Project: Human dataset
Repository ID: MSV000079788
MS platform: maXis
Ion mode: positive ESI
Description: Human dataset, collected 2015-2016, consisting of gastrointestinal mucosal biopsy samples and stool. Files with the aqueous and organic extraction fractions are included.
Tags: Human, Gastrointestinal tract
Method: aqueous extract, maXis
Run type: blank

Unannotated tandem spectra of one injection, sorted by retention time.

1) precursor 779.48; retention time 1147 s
m/e,Relative
117.08,43
124.07,33
133.08,56
141.15,64
177.10,64
191.11,37
199.19,55
205.12,39
210.10,35
213.10,50
233.16,64
257.23,36
272.17,65
279.69,38
313.19,36
315.27,37
401.21,34
511.35,37
681.41,37
713.44,75
713.94,42
731.77,43
737.10,50
737.44,67
777.50,57
779.39,36
779.48,1000
779.57,58

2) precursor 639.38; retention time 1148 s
m/e,Relative
141.16,81
177.10,106
185.14,75
199.08,103
205.13,89
257.23,72
264.18,166
283.25,93
287.24,102
331.19,86
389.22,66
403.20,72
591.35,77
615.03,65
615.39,63
621.38,76
639.06,68
639.11,99
639.38,913
639.50,131
639.71,1000

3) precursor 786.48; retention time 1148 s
m/e,Relative
117.08,28
158.96,26
164.09,27
166.08,27
173.08,38
177.10,68
215.19,28
257.23,34
258.24,26
264.18,38
382.26,37
388.21,27
595.31,27
674.44,32
704.44,29
706.44,31
730.14,32
737.10,42
737.43,49
756.47,30
766.44,43
784.52,48
784.81,28
786.13,69
786.38,57
786.39,31
786.48,1000
786.79,27

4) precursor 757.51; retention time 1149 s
m/e,Relative
131.10,36
133.09,46
141.16,74
146.09,32
175.13,35
177.11,28
199.09,28
199.20,54
243.16,33
250.18,46
265.19,30
273.24,35
293.21,29
301.21,43
331.20,27
591.36,27
732.47,26
736.82,29
737.15,33
737.49,49
738.50,26
755.48,44
755.50,28
755.52,41
755.83,83
757.14,31
757.41,27
757.51,1000

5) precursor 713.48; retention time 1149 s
m/e,Relative
111.12,34
117.09,51
133.08,42
134.09,34
146.09,33
177.11,67
180.10,38
199.09,37
199.20,31
249.16,35
294.71,32
303.17,37
331.28,31
343.20,34
375.30,29
389.21,34
507.27,33
684.48,33
688.10,35
688.44,43
688.77,33
691.46,39
711.13,29
711.50,79
713.12,35
713.48,1000
713.58,57
713.77,30

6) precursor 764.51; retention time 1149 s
m/e,Relative
117.09,53
133.08,70
141.16,86
144.10,39
173.09,48
175.13,37
177.11,69
199.09,47
199.20,71
215.20,49
228.16,77
242.18,48
315.23,38
315.33,51
323.24,40
381.30,42
387.23,71
411.30,51
429.28,44
445.26,70
453.35,48
513.37,48
571.41,49
761.57,118
761.85,51
762.57,89
764.52,1000
764.84,45

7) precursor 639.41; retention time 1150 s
m/e,Relative
117.09,127
133.08,198
141.16,188
147.10,123
157.16,84
177.11,82
185.15,92
186.12,108
199.09,137
206.46,85
215.19,87
244.23,83
247.05,86
283.26,95
287.25,147
308.22,110
311.29,105
331.20,84
373.23,109
374.26,109
389.24,119
475.28,97
614.40,92
614.73,89
639.09,109
639.17,101
639.41,1000
639.75,593

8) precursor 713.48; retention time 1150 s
m/e,Relative
117.09,59
124.08,40
133.08,81
141.16,31
171.17,71
175.13,36
177.11,48
193.02,30
199.20,50
205.14,30
215.20,38
231.47,31
243.11,29
243.23,44
257.19,31
279.20,41
288.26,30
317.19,52
402.25,39
657.26,33
669.09,35
688.13,38
688.44,29
711.50,58
711.77,30
713.28,32
713.48,1000
713.61,30

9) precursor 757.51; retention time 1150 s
m/e,Relative
117.09,34
141.16,54
147.10,33
177.11,55
199.09,34
199.20,32
243.17,37
243.22,29
257.24,35
265.18,32
272.19,29
287.20,29
306.86,29
317.19,30
389.21,34
454.34,29
455.33,29
519.31,32
521.28,36
580.33,36
691.47,59
736.81,64
737.49,45
755.15,36
755.51,31
755.82,49
757.16,48
757.51,1000

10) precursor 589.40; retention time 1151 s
m/e,Relative
107.09,28
133.08,59
139.03,30
177.11,41
185.15,38
188.08,26
191.12,27
196.08,28
199.09,25
213.07,25
245.81,26
247.06,32
249.16,26
255.19,25
257.25,37
303.18,29
323.23,38
335.19,27
414.34,27
496.83,25
505.34,29
545.24,30
546.70,25
581.97,31
587.44,58
589.40,1000

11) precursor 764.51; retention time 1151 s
m/e,Relative
117.09,49
133.08,127
141.16,52
147.10,46
157.11,42
173.09,58
175.13,63
177.11,84
191.12,47
199.09,73
199.21,101
243.23,50
249.06,49
250.18,64
271.14,49
283.26,52
327.22,41
389.20,55
445.27,46
453.34,46
621.42,45
704.46,42
717.46,50
761.56,110
762.17,50
762.56,91
764.51,1000
764.85,118

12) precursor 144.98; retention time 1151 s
m/e,Relative
56.65,40
64.12,41
71.62,44
72.41,56
87.45,53
98.96,52
99.38,47
103.73,67
103.95,815
104.01,60
105.95,275
113.11,49
121.47,41
121.96,1000
122.97,71
123.96,525
123.98,48
128.96,44
131.96,960
132.96,77
133.96,224
134.95,40

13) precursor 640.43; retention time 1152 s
m/e,Relative
103.07,37
117.09,36
118.09,37
131.07,30
133.08,49
141.16,46
151.08,29
157.15,30
173.01,28
177.11,34
199.20,44
215.19,41
256.20,33
301.21,31
329.19,28
373.21,34
375.19,29
427.30,31
448.25,29
563.37,38
638.42,32
638.76,39
638.92,29
640.08,120
640.43,1000

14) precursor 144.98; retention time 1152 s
m/e,Relative
45.78,53
67.79,49
78.62,56
93.68,43
103.95,566
105.95,329
111.00,43
112.32,55
116.39,45
121.96,1000
122.96,42
123.96,390
131.96,936
133.57,54
133.96,201

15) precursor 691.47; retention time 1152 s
m/e,Relative
117.09,37
124.08,35
129.09,41
133.08,54
141.16,41
147.10,40
165.10,42
177.11,53
197.12,37
199.20,43
210.11,35
221.13,38
228.67,38
249.05,42
263.54,37
307.10,38
307.54,36
317.19,40
359.20,36
438.28,37
668.43,36
688.11,94
688.44,123
688.78,101
689.11,82
689.52,59
691.47,1000
691.56,39

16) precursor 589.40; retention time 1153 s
m/e,Relative
133.08,133
134.08,49
161.05,39
161.11,39
164.99,42
173.09,60
173.59,39
177.11,51
177.77,37
191.05,40
205.09,37
210.60,40
215.19,39
219.08,56
221.16,68
243.23,49
272.20,37
273.07,41
362.14,42
382.78,41
389.22,53
542.81,37
558.60,44
577.31,44
587.43,58
589.11,37
589.40,1000
589.72,40

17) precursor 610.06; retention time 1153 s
m/e,Relative
117.09,170
141.16,150
143.10,139
161.11,188
231.80,132
247.06,130
256.49,125
274.17,136
283.26,137
304.10,160
317.19,178
321.08,130
373.21,142
389.24,140
413.85,136
431.27,181
488.97,139
505.31,190
563.37,203
577.35,127
609.75,266
610.06,1000
610.41,966

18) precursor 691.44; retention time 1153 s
m/e,Relative
117.08,37
133.08,47
141.15,68
161.11,45
177.10,83
185.18,33
191.12,40
195.10,43
199.11,33
221.15,59
239.09,31
247.05,40
265.15,35
338.22,32
401.23,31
547.64,32
582.36,32
622.06,33
674.09,31
688.08,55
688.42,196
689.08,53
689.48,62
689.93,50
691.28,37
691.36,34
691.44,1000
691.53,47

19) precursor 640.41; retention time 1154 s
m/e,Relative
117.08,74
141.15,61
144.07,84
177.10,60
185.14,47
199.08,61
206.14,38
217.09,44
221.15,55
247.04,45
257.18,38
257.23,38
294.19,61
303.16,47
311.27,43
401.23,56
428.31,60
631.42,44
638.46,55
640.05,42
640.41,1000
640.48,45
640.52,49
640.71,50

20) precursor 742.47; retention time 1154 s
m/e,Relative
103.07,46
117.08,53
133.08,53
141.16,89
143.08,35
144.06,50
161.11,47
177.10,60
199.19,46
200.08,40
205.13,38
208.10,37
216.19,37
257.69,37
263.16,44
329.18,37
329.22,36
343.18,44
373.20,46
375.17,41
387.21,42
640.42,38
722.10,35
740.81,47
742.12,40
742.27,36
742.47,1000
742.86,43

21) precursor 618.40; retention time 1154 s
m/e,Relative
117.09,94
133.08,96
166.08,71
177.10,124
204.96,95
221.15,81
227.12,72
267.92,74
289.92,137
290.91,76
309.93,96
311.93,79
331.94,185
333.94,84
351.94,93
373.94,85
393.95,261
413.95,125
415.95,161
455.96,166
475.96,283
477.96,329
493.97,71
539.97,1000
557.98,272
615.37,69
615.44,99
618.40,909

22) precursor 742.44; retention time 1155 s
m/e,Relative
103.06,63
117.08,47
141.15,60
147.08,85
161.10,43
177.09,53
180.98,42
191.15,45
192.06,42
199.18,53
209.10,47
218.06,43
222.78,44
228.15,55
229.19,42
243.47,42
253.14,46
387.19,72
390.16,44
417.21,45
453.31,44
567.60,44
672.37,47
688.71,44
739.55,44
740.46,71
742.44,1000
742.53,48

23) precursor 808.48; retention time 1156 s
m/e,Relative
81.76,63
101.05,62
103.06,69
133.07,123
141.15,96
147.02,66
155.08,85
191.11,71
221.12,71
264.17,91
301.69,67
317.16,70
331.17,65
374.23,64
429.75,58
433.24,69
527.33,68
570.65,66
622.34,63
660.08,58
804.79,61
805.13,102
805.46,124
805.52,127
806.53,89
806.61,59
808.10,61
808.48,1000

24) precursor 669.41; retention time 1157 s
m/e,Relative
117.08,77
133.07,161
141.15,92
145.03,66
177.10,68
185.18,72
192.11,68
199.07,100
201.55,94
205.59,66
218.07,75
227.10,77
247.04,139
257.23,93
264.18,75
294.66,69
311.27,107
389.22,100
508.47,66
539.97,98
553.34,77
621.98,459
633.96,73
644.37,136
652.37,79
667.39,69
667.73,135
669.41,1000

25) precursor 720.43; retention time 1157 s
m/e,Relative
133.08,149
165.58,99
168.09,242
175.12,129
177.10,114
192.12,94
199.08,246
199.19,114
221.78,102
235.16,135
243.21,96
246.03,113
257.23,147
262.48,93
264.18,133
265.17,132
287.24,98
331.18,109
345.19,120
387.20,118
431.23,111
529.78,99
563.33,161
717.09,138
718.21,96
718.44,122
718.49,96
720.44,1000

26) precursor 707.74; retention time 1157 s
m/e,Relative
117.08,316
133.08,296
141.15,340
166.08,289
175.12,227
177.10,476
199.08,256
199.19,320
205.02,182
205.13,256
206.64,233
228.15,200
233.16,296
235.16,349
331.18,269
338.15,182
373.18,311
387.19,349
448.25,276
568.25,182
621.36,267
704.46,347
705.43,236
705.94,240
707.41,1000
707.74,567
707.93,184
708.07,742

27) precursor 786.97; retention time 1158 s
m/e,Relative
56.15,90
133.07,183
144.57,69
157.14,67
158.95,101
159.10,67
168.09,104
177.10,105
180.09,72
184.06,98
185.18,69
199.19,72
230.76,72
257.22,75
261.04,70
272.17,139
306.84,82
331.18,109
333.18,107
345.27,83
373.19,73
425.15,78
469.76,71
537.26,69
737.41,72
739.46,81
784.80,105
786.97,1000

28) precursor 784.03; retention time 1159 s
m/e,Relative
113.13,326
117.09,479
132.09,219
133.08,558
141.16,1000
144.07,366
166.09,265
168.09,223
177.10,759
180.09,226
190.12,219
193.09,226
199.08,463
250.18,317
253.97,271
265.18,229
274.15,232
274.88,223
279.19,369
287.69,219
305.10,232
306.53,226
331.21,241
359.19,223
409.25,277
417.23,226
521.25,302
780.83,226

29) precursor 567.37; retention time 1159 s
m/e,Relative
117.09,215
121.51,150
133.93,165
159.09,146
164.56,146
174.06,148
177.10,152
197.57,143
199.20,158
209.02,143
210.11,150
214.12,165
236.08,160
236.46,156
247.05,203
250.05,150
250.68,148
252.13,146
253.84,143
355.19,190
389.24,158
485.11,249
533.83,152
563.37,177
565.03,152
567.15,152
567.38,1000
567.45,605

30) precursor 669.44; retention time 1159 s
m/e,Relative
117.09,107
124.07,94
141.16,116
147.10,130
151.08,81
171.17,81
177.09,79
177.11,133
199.09,88
202.78,81
238.13,134
274.66,80
275.16,83
289.08,101
375.20,88
393.87,85
429.27,82
446.25,103
475.27,138
561.34,95
622.00,783
623.00,159
624.74,91
625.09,93
648.41,92
666.50,85
667.37,160
669.44,1000

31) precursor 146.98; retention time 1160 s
m/e,Relative
48.21,94
85.56,60
87.74,74
90.90,65
91.50,81
96.95,66
97.11,73
98.60,71
100.96,88
103.96,617
105.95,565
112.27,64
112.96,77
113.96,65
118.97,62
121.97,1000
122.97,68
123.96,591
128.98,99
129.47,110
130.57,82
130.96,68
131.96,842
133.75,64
133.96,385
134.95,61
142.97,69
145.07,64

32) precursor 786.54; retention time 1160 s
m/e,Relative
144.07,100
146.10,120
151.01,99
166.05,105
177.11,204
199.20,265
203.15,103
219.16,162
229.21,141
249.17,112
257.20,112
263.07,105
270.50,103
271.15,143
272.19,172
275.66,108
285.86,109
331.12,112
359.14,99
445.28,116
591.86,101
605.88,108
703.36,103
721.49,145
722.02,100
784.59,141
784.85,197
786.54,1000

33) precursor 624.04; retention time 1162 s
m/e,Relative
477.99,64
540.01,128
558.01,44
622.03,1000

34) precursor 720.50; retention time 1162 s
m/e,Relative
147.10,118
151.08,154
158.10,104
160.04,111
177.11,140
182.45,120
189.11,107
189.38,115
191.79,104
199.09,141
205.14,109
208.02,122
221.16,104
250.17,117
276.16,105
301.23,109
331.88,107
347.08,104
367.27,121
469.32,108
504.31,109
508.59,122
582.60,127
641.95,112
663.95,111
686.78,104
702.78,111
720.50,1000

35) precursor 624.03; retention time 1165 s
m/e,Relative
477.99,52
540.01,112
622.03,1000

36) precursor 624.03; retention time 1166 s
m/e,Relative
477.99,59
540.01,123
558.02,41
622.03,1000

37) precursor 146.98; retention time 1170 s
m/e,Relative
46.28,76
57.15,65
69.61,111
73.69,89
80.68,74
88.84,95
89.90,61
96.96,65
97.97,94
99.93,58
103.96,494
104.96,106
105.95,545
110.96,77
112.95,98
113.96,90
119.77,103
120.19,68
121.97,1000
123.97,634
124.96,81
129.05,69
129.79,121
130.97,90
131.96,816
132.96,84
133.96,652
134.96,68

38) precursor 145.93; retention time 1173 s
m/e,Relative
64.93,51
76.33,48
97.97,43
101.57,61
102.42,69
102.45,54
103.18,62
103.96,631
103.98,62
104.96,69
105.95,410
106.95,60
115.23,59
121.91,61
121.97,1000
123.86,54
123.96,636
123.99,51
124.97,53
128.97,55
130.97,60
131.96,406
132.96,54
133.96,305
134.97,43

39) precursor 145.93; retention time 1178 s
m/e,Relative
56.11,56
60.11,63
77.24,55
79.16,56
79.21,47
82.98,67
83.75,78
87.94,46
92.45,62
95.44,70
103.96,739
104.96,131
105.05,75
105.95,392
106.96,116
108.07,47
112.96,52
113.96,61
114.42,72
121.97,1000
122.97,133
123.96,841
126.97,68
128.97,65
130.97,50
131.96,786
132.96,64
133.96,290

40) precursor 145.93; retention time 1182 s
m/e,Relative
51.61,76
60.21,55
60.64,47
81.05,70
96.37,60
102.89,65
103.96,396
104.96,60
105.39,68
105.42,61
105.94,81
105.95,386
121.97,1000
123.96,754
124.97,55
130.97,81
131.06,69
131.96,526
133.80,50
133.96,330
135.80,44

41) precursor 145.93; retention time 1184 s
m/e,Relative
49.22,45
52.76,44
53.77,73
63.89,68
77.29,73
80.72,63
91.94,51
93.45,70
97.97,64
103.96,760
104.10,59
105.93,56
105.95,177
112.96,117
115.64,84
120.90,41
121.96,1000
121.99,48
122.97,60
123.96,790
127.86,47
131.33,45
131.96,481
132.14,60
132.96,50
133.96,266
136.16,48
143.97,53

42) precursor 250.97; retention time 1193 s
m/e,Relative
95.59,90
111.97,121
114.96,97
115.96,1000
116.96,92
117.96,107
123.94,116
124.09,166
137.05,90
141.96,95
149.91,94
156.97,90
165.93,114
167.92,94
174.92,95
176.11,90
176.48,97
176.93,99
183.93,101
184.94,111
185.87,90
189.88,146
191.42,111
203.93,147
209.93,95
217.86,95
223.11,120
227.38,132

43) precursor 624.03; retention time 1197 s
m/e,Relative
477.99,47
540.00,119
622.03,1000

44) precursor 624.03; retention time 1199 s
m/e,Relative
477.99,55
540.00,120
558.02,45
622.03,1000
